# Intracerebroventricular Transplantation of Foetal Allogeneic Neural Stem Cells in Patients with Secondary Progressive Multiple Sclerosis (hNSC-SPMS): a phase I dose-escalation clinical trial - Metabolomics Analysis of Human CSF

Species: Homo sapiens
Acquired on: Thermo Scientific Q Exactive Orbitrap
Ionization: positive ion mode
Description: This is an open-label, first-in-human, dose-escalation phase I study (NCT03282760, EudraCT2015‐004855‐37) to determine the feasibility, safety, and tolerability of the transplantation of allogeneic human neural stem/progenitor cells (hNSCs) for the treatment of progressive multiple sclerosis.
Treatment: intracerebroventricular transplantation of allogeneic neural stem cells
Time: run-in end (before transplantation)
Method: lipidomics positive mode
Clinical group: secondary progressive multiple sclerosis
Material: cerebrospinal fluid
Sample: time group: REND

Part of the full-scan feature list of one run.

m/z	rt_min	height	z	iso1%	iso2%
164.920	0.18	2.7e5	-	-	-
241.155	0.20	2.7e5	-	-	-
204.123	0.20	2.6e5	-	-	-
261.011	0.20	2.4e5	-	-	-
450.837	0.20	2.4e5	-	-	-
185.128	0.20	2.0e5	-	-	-
436.775	0.22	2.7e5	-	-	-
240.852	0.22	2.1e5	-	-	-
174.053	0.22	2.0e5	-	-	-
862.759	0.22	1.8e5	-	-	-
434.778	0.22	1.7e5	-	-	-
448.840	0.22	1.5e5	-	-	-
502.747	0.24	2.6e5	-	-	-
584.750	0.24	2.5e5	-	-	-
442.791	0.24	2.0e5	-	-	-
329.007	0.24	1.5e5	-	-	-
792.623	0.26	2.4e5	-	-	-
212.839	0.26	1.8e5	-	-	-
274.792	0.28	2.8e5	-	-	-
710.620	0.28	2.7e5	-	-	-
852.579	0.28	2.6e5	-	-	-
714.614	0.28	2.5e5	-	-	-
738.659	0.28	2.4e5	-	-	-
506.825	0.28	2.4e5	-	-	-
772.571	0.28	2.3e5	-	-	-
472.885	0.28	2.3e5	-	-	-
332.923	0.28	2.3e5	-	-	-
762.703	0.28	2.3e5	-	-	-
756.710	0.28	2.3e5	-	-	-
820.663	0.28	2.1e5	-	-	-
518.804	0.28	2.1e5	-	-	-
149.019	0.28	2.1e5	-	-	-
732.667	0.28	2.1e5	-	-	-
434.804	0.28	2.1e5	-	-	-
568.661	0.28	2.1e5	-	-	-
494.760	0.28	2.0e5	-	-	-
412.756	0.28	2.0e5	-	-	-
588.828	0.28	2.0e5	-	-	-
252.917	0.28	1.9e5	-	-	-
786.748	0.28	1.7e5	-	-	-
